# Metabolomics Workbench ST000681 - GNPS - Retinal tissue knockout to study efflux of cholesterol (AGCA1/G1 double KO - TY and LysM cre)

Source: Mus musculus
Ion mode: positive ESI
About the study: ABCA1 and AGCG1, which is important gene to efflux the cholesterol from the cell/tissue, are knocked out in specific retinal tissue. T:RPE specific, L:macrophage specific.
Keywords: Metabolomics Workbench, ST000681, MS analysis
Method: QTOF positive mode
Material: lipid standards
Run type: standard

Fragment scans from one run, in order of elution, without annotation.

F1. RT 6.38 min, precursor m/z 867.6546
809.6038 100
839.6221 26
867.6541 24
789.5005 24
579.5366 12
838.6578 11
784.5870 8
59.0619 4

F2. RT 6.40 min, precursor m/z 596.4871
596.4924 100
579.4653 51
309.1689 49
225.1147 43
207.1016 42
561.4401 29
179.1122 18
579.4899 16
165.0905 15
293.2135 15
293.2357 12
291.1538 10
293.1763 9
561.4776 9
477.3826 8
293.1915 8
211.0934 8
221.1163 8
57.0719 7
293.0875 6
533.4529 6
149.0261 5
263.1566 5
327.1765 4
59.0633 4
293.1570 4
293.2933 3
293.1224 3

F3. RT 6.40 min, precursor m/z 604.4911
604.4924 100
596.4926 87
579.4659 40
561.4531 29
309.1720 29
207.1021 25
225.1108 18
334.2034 13
165.0916 13
291.1628 11
477.3961 8
290.2122 7
191.1073 7
293.1830 6
596.3331 5
596.3768 5
149.0945 5
293.2069 5
352.1955 5
179.1098 5
441.3424 4
427.2583 3
288.1951 3
213.1110 3
569.3218 3
209.1582 3
596.2562 3
421.3268 2

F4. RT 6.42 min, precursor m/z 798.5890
579.5376 100
778.5630 15
795.5195 11
391.2857 10
795.5856 9
582.5467 6
581.5442 2
580.5428 2
798.5897 2
149.0233 2

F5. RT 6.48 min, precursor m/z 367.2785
88.1125 100
89.1156 31
238.1596 3
322.3143 3
88.0775 3

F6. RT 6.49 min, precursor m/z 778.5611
579.5339 100
478.3875 18
778.5615 14
367.2621 3

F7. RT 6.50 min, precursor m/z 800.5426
786.5276 100
800.5424 65
579.5348 43
222.0134 12
207.9988 10
778.5677 5
699.4982 4
601.5266 3

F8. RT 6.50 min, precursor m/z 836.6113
800.5413 100
786.5266 72
579.5345 24
836.6154 16
222.0130 15
699.5015 4
601.5164 3
778.5703 3

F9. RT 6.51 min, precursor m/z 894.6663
800.5423 100
786.5241 58
836.6165 46
579.5320 21
222.0125 7
699.4858 3
800.4760 2
601.5156 2
778.5735 2
716.4620 2

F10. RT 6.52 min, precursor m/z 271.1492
271.1489 100
59.0634 9
128.9529 3
153.0971 3
229.0002 2
116.0637 2
235.2004 2
170.0820 1
127.0813 1
170.0954 1
60.0458 1
171.0784 1
142.0779 1

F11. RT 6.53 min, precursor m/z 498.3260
498.3299 100
303.1453 72
271.1508 43
165.0933 17
203.1271 13
87.0440 11
211.0992 7
303.3064 5
213.1077 5
481.2903 5
303.2190 4
101.0598 4
145.0824 4
271.1045 4
59.0507 4
261.1714 4
271.2336 3
289.2044 3
175.1350 3
481.3311 3
173.1145 3
211.1241 3
117.0941 3
115.0764 3
271.1145 3
271.2100 3
59.0635 3
271.1246 2

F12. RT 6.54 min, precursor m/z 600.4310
546.4870 100
498.3283 33
506.4977 31
236.2374 22
546.4020 17
498.3718 12
524.3306 9
583.3687 9
583.4964 7
277.2166 7
546.3860 7
133.0863 6
303.1578 6
529.3693 6
295.2287 5
309.2529 5
546.3384 5
583.4384 5
177.1067 5
271.1497 4
415.2468 4
254.2495 4
546.4307 4
498.4147 3
101.0587 3
403.2461 3
524.3811 3
524.4147 2

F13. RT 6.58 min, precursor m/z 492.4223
102.1270 100
391.2815 57
149.0228 56
470.3331 42
425.3106 26
453.3011 23
475.2990 17
442.3476 16
279.1597 14
175.1315 11
442.3228 8
301.1391 7
233.1750 7
363.1644 6
407.2536 5
391.3207 4
167.0365 4
60.0833 4
261.1486 4
363.1846 4
470.2687 4
453.4545 3
352.3578 3
203.1275 3
261.1672 3
442.3030 3
167.0286 2
101.1072 2

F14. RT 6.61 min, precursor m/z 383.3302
383.3311 100
301.1404 54
331.2126 54
337.2220 33
354.2521 25
309.2278 9
175.1349 5
203.1282 5
157.0999 4
354.1657 3
354.2960 3
354.3800 3
331.1400 3
59.0636 2
354.3493 2
354.2126 2
314.1560 2
197.1289 2
205.0856 2
319.2088 1
81.0709 1
145.1035 1
175.1054 1
87.0431 1
233.1748 1
147.1284 1
354.3329 1
174.1179 1

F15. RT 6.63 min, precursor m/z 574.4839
413.2658 100
279.1586 30
149.0223 19
205.0848 12
369.3505 8
301.1404 5

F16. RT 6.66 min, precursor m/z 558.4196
478.3870 100
528.3779 35
149.0236 14
464.3781 13
233.1778 13
511.3335 11
175.1309 11
541.3981 10
413.2600 9
511.3605 9
478.3368 6
436.4410 6
528.3333 5
528.5025 5
436.4676 5
59.0519 4
464.4020 4
436.2892 3
407.3211 3
239.1420 3
117.0910 3
250.1796 3
528.3522 3
478.4263 2
478.4541 2
464.3032 2
424.3220 2
377.1326 2

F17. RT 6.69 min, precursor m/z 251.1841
149.0218 100
59.0503 61
251.1848 59
121.0280 27
177.0570 27
175.1299 20
117.0940 14
149.0552 7
205.1234 7
128.9576 7
205.0839 5
57.0361 5
149.0507 3
139.0365 3
124.0933 3
53.0416 3

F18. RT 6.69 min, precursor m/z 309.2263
251.1875 100
149.0226 95
309.2256 77
59.0510 35
251.1228 21
149.0600 20
233.1185 18
127.0859 17
175.1307 15
177.0569 15
251.2304 14
292.2576 12
277.2046 11
193.1003 10
117.0888 9
251.2113 8
168.1088 6
253.7645 5
251.2570 5
205.1167 5
123.0828 5
205.0981 5
205.1284 5
115.0795 5
196.1425 5
101.0584 5
292.2178 4
251.0501 4

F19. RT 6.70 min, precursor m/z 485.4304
309.2294 100
59.0620 61
485.4284 44
251.1870 37
233.1175 32
149.0212 31
251.1557 27
175.1314 23
468.3395 19
251.2007 19
309.1921 16
251.1682 15
251.0468 14
309.1660 12
251.1284 12
309.1338 10
88.1117 10
468.3186 10
253.1792 9
249.1239 9
209.0841 9
309.1462 8
225.1143 7
184.1095 6
178.9536 6
101.0566 5
309.2505 5
123.0773 5

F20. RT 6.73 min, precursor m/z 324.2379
151.0275 100
150.0264 73
149.0227 47
207.0913 11
271.1543 11
281.1666 10
206.0857 10
115.0737 8
324.2388 8
289.1963 5
59.0513 5
307.1671 5
87.0439 4
173.1212 3
122.0296 3
205.0889 3
279.1580 3
101.0606 2

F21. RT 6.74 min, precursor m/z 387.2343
366.2653 100
380.2809 77
387.2349 49
351.2339 41
368.2719 31
368.2470 27
149.0207 24
380.2530 23
324.3365 21
279.1054 20
205.0858 17
380.3835 17
327.0754 13
207.0889 13
175.1276 11
279.1573 11
324.2501 11
271.1485 10
366.2006 9
366.2276 9
366.3492 9
231.1594 9
351.2004 9
151.0271 9
59.0712 9
307.2053 9
59.0613 8
173.1279 7

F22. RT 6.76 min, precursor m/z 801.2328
579.5364 100
699.4938 29
694.5383 14
601.5170 10
413.2666 2

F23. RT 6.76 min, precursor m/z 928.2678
579.5349 100
699.4916 32
694.5415 16
928.2665 12
601.5137 8
413.2672 3
373.1008 3
801.2440 2
801.2182 2

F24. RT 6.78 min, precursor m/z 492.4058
102.1276 100
492.4046 90
475.2956 31
363.1724 27
419.2326 15
307.1115 9
251.0447 8
149.0243 4
419.3481 4
60.0820 4
391.2885 3

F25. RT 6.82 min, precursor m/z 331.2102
331.2086 100
149.0220 50
205.0860 12
313.1588 7
150.0273 6
91.0536 4
313.2105 4
206.0910 3
59.0614 3
313.2686 2
314.1450 2
176.9884 2
271.1572 2
313.3242 2
313.2419 2
92.0590 1
313.1315 1

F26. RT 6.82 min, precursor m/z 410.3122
331.2108 100
132.1381 23
149.0229 23
150.0255 11
313.1592 9
314.1474 7
59.0624 6
393.2961 6
205.0854 5
393.2357 4
115.0741 4
101.0618 4
206.0898 3
151.0301 2
233.1832 2
87.0439 2
175.1333 2

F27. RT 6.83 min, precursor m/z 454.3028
413.2661 100
331.2097 67
410.2759 60
454.3023 54
101.0588 7
313.1498 6
149.0248 6
410.3245 5
393.2819 4
159.0642 4
150.0232 4
437.2621 4
301.1389 4
217.1438 4
173.1182 4
132.1409 3
410.2079 3
175.1349 3
275.1542 3
393.2634 3
203.1271 3
331.2770 2
231.1584 2
189.0155 2
331.1730 2
159.0954 2

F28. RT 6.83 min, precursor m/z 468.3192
413.2692 100
454.3006 57
410.2793 33
331.2086 28
468.3123 21
301.1479 8
283.1670 5
133.0840 5
451.3563 4
283.1799 3
349.2588 3
410.4013 3
437.2830 2
177.1101 2
314.1455 2
59.0504 2

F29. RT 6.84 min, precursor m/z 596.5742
478.3897 100
468.3245 14
413.2657 14
454.3023 10
468.2884 4
468.3737 4
283.1745 3
478.4699 3
410.2716 3
596.5716 2
468.4062 2
454.2744 2
478.2959 2

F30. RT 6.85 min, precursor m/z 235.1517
179.1053 100
57.0724 81
218.1107 30
174.0794 27
101.0600 26
123.0478 6
